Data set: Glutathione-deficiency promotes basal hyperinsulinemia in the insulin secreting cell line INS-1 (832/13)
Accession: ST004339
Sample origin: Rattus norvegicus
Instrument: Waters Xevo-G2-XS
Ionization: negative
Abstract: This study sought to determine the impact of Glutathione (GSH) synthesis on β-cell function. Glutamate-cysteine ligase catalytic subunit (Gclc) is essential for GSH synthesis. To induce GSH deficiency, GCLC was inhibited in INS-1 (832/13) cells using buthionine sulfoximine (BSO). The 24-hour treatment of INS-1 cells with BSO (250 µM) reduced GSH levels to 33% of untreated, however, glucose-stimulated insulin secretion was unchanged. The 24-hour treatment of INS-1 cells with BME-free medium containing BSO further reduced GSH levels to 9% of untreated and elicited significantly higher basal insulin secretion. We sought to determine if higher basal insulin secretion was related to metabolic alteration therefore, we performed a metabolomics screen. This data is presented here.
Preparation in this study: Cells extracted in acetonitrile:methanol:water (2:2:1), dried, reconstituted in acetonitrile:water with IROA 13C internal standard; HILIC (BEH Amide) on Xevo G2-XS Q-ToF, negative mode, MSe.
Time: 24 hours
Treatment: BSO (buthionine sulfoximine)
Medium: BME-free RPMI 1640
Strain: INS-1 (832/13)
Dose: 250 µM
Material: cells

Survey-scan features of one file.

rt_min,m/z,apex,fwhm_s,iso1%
0.10,173.956,6.3e3,20,-
0.10,221.028,8.8e3,19,-
0.11,256.233,4.0e4,2,-
0.12,258.958,6.2e3,8,-
0.13,234.923,1.2e4,3,-
0.16,257.957,8.4e3,3,-
0.21,278.941,8.7e3,8,-
0.22,501.136,5.3e3,7,40
0.23,337.238,7.8e3,3,-
0.23,305.081,9.6e3,4,25
0.26,234.923,1.1e4,6,-
0.27,278.937,8.4e3,9,-
0.30,266.080,5.7e3,7,-
0.32,234.920,1.1e4,8,-
0.33,258.958,6.0e3,9,-
0.34,248.970,8.5e4,2,2
0.34,267.063,5.6e3,8,-
0.35,387.154,2.7e4,2,22
0.35,667.059,7.9e3,1,29
0.35,498.927,5.8e3,2,-
0.36,98.948,2.5e4,2,-
0.36,100.943,6.9e3,2,-
0.36,433.138,6.9e3,1,31
0.37,441.200,1.0e4,2,28
0.37,341.181,7.5e3,1,-
0.37,283.108,6.3e3,3,-
0.37,489.275,3.6e4,1,28
0.38,203.001,1.9e4,2,-
0.38,168.987,9.2e3,2,-
0.38,347.313,4.5e4,1,-
0.38,369.326,2.9e4,1,-
0.38,324.971,2.1e4,1,-
0.38,433.212,1.8e4,2,24
0.38,412.968,1.4e4,2,-
0.38,201.022,9.0e3,2,-
0.39,226.018,5.7e4,1,-
0.39,421.600,5.5e4,1,-
0.39,227.001,4.9e4,2,-
0.39,349.240,4.8e4,1,16
0.39,377.067,2.9e4,2,-
0.39,335.224,1.3e4,2,20
0.39,377.272,1.3e4,2,25
0.39,147.043,7.8e3,1,-
0.39,477.291,5.4e3,3,-
0.39,351.221,4.9e4,1,16
0.39,107.048,4.8e4,2,7
0.39,187.254,4.5e4,1,-
0.39,365.235,2.1e4,1,20
0.39,534.261,8.4e3,1,36
0.39,506.204,8.2e3,2,-
0.39,201.019,5.5e3,3,-
0.40,323.190,7.8e4,1,14
0.40,661.438,2.2e4,1,-
0.40,404.218,1.4e4,2,25
0.40,271.984,9.1e3,2,-
0.40,397.001,5.9e3,1,-
0.41,466.706,6.1e4,1,-
0.41,395.249,5.3e4,2,-
0.41,550.280,2.6e4,2,25
0.41,96.958,1.7e4,2,-
0.41,350.124,1.6e4,1,-
0.41,753.439,1.6e4,1,-
0.41,546.266,1.1e4,1,-
0.41,675.297,1.0e4,1,-
0.41,953.596,8.3e3,1,-
0.41,533.292,8.2e3,1,-
0.41,346.112,6.8e3,1,-
0.41,547.305,6.5e3,2,-
0.41,222.855,6.5e3,3,-
0.41,265.443,4.5e4,2,-
0.41,558.258,3.9e4,2,24
0.41,970.556,1.5e4,1,-
0.41,554.248,1.4e4,2,-
0.41,435.204,1.2e4,2,24
0.41,761.421,1.2e4,1,-
0.41,961.579,1.1e4,1,-
0.41,683.279,6.7e3,1,-
0.41,424.280,5.9e3,1,-
0.42,541.266,1.3e4,2,34
0.42,555.281,1.2e4,2,29
0.42,453.287,1.2e4,2,-
0.42,328.988,8.1e3,2,-
0.42,224.853,6.0e3,3,-
0.42,513.274,5.7e3,2,-
0.42,411.238,5.1e4,2,17
0.42,439.271,3.6e4,2,20
0.42,209.084,2.1e4,2,-
0.42,182.009,6.2e3,2,-
0.43,263.129,9.3e3,3,-
0.43,314.974,8.2e3,1,-
0.43,229.017,7.6e3,2,-
0.43,156.010,6.6e3,3,-
0.43,212.492,6.2e3,2,-
0.43,240.070,5.4e3,2,-
0.43,523.309,5.3e3,2,-
0.43,126.904,5.4e4,2,-
0.43,483.298,3.1e4,2,21
0.43,256.233,2.3e4,3,-
0.43,270.023,2.3e4,2,12
0.43,424.174,1.2e4,1,-
0.43,497.314,8.2e3,2,-
0.43,450.075,5.7e3,2,-
0.44,407.183,7.1e4,3,19
0.44,341.533,2.3e4,1,-
0.44,701.388,2.0e4,2,-
0.44,410.158,1.2e4,2,-
0.44,687.370,8.5e4,2,35
0.44,407.187,7.4e4,3,18
0.44,346.037,2.5e4,2,-
0.44,455.267,2.4e4,2,27
0.44,213.962,2.1e4,2,-
0.44,437.218,1.3e4,2,25
0.44,252.797,1.0e4,2,-
0.44,431.223,9.8e3,2,-
0.44,597.390,5.8e3,2,36
0.44,574.188,5.2e3,1,40
0.45,328.699,5.6e4,2,-
0.45,329.704,4.7e4,2,-
0.45,328.823,3.2e4,1,-
0.45,249.148,2.7e4,1,-
0.45,527.325,1.7e4,2,28
0.45,1007.512,1.2e4,2,58
0.45,349.205,1.1e4,1,-
0.45,1021.533,1.1e4,2,-
0.45,170.003,9.5e3,2,-
0.45,225.058,8.7e3,2,-
0.45,541.339,7.2e3,1,-
0.45,313.501,8.1e4,1,-
0.45,393.171,7.8e4,3,17
0.45,481.296,6.2e4,3,27
0.45,513.308,5.8e4,1,24
0.45,119.048,3.6e4,2,8
0.45,489.275,2.3e4,2,29
0.45,403.194,2.1e4,2,-
0.45,993.501,1.2e4,2,48
0.45,505.248,1.2e4,2,-
0.45,272.116,1.1e4,1,-
0.45,195.011,7.3e3,2,-
0.45,277.145,7.0e3,2,-
0.45,389.177,6.7e3,2,-
0.45,167.035,5.2e3,3,-
0.46,337.185,6.4e4,3,15
0.46,230.012,5.8e4,2,9
0.46,287.139,2.5e4,3,26
0.46,499.294,2.0e4,2,24
0.46,266.087,1.8e4,2,-
0.46,979.486,8.3e3,2,58
0.46,631.310,8.4e4,2,30
0.46,379.154,5.8e4,2,16
0.46,269.085,2.9e4,1,-
0.46,299.468,2.8e4,1,-
0.46,287.143,2.6e4,2,25
0.46,617.294,2.2e4,2,36
0.46,479.281,1.4e4,4,-
0.46,351.159,9.9e3,3,21
0.46,396.146,7.6e3,3,-
0.46,239.997,7.4e3,2,-
0.47,1173.765,4.1e4,2,72
0.47,365.140,2.5e4,2,18
0.47,211.133,1.8e4,2,-
0.47,209.988,1.3e4,2,-
0.47,1197.759,1.3e4,2,81
0.47,416.155,7.9e3,2,-
0.47,293.142,5.3e4,1,15
0.47,969.610,4.7e4,2,55
0.47,557.334,3.4e4,2,29
0.47,867.531,2.0e4,2,48
0.47,549.272,1.7e4,2,-
0.47,1189.759,1.5e4,3,86
0.47,280.132,1.5e4,2,24
0.47,869.543,1.3e4,2,48
0.47,543.318,1.2e4,2,-
0.47,895.563,1.1e4,2,52
0.47,391.250,1.1e4,1,-
0.47,369.191,5.9e3,1,-
0.48,913.585,8.5e4,2,51
0.48,937.584,3.9e4,2,56
0.48,564.342,3.2e4,2,33
0.48,112.984,2.9e4,2,-
0.48,353.180,2.9e4,2,19
0.48,843.528,1.7e4,1,45
0.48,987.622,1.6e4,2,56
0.48,1135.711,1.5e4,2,64
0.48,839.498,1.1e4,2,-
0.48,1133.695,1.0e4,2,71
0.48,961.606,9.3e3,2,60
0.48,543.054,9.0e3,2,-
0.48,985.605,6.6e3,2,70
0.48,641.316,5.9e3,2,-
0.48,817.512,5.7e3,2,-
0.48,953.558,5.4e3,2,-
0.48,529.307,7.4e4,2,27
0.48,491.339,5.2e4,1,38
0.48,821.542,3.0e4,2,45
0.48,269.122,2.6e4,1,-
0.48,433.261,2.3e4,1,-
0.48,363.220,2.0e4,2,-
0.48,248.973,2.0e4,4,-
0.48,819.526,1.9e4,2,41
0.48,212.222,1.6e4,7,-
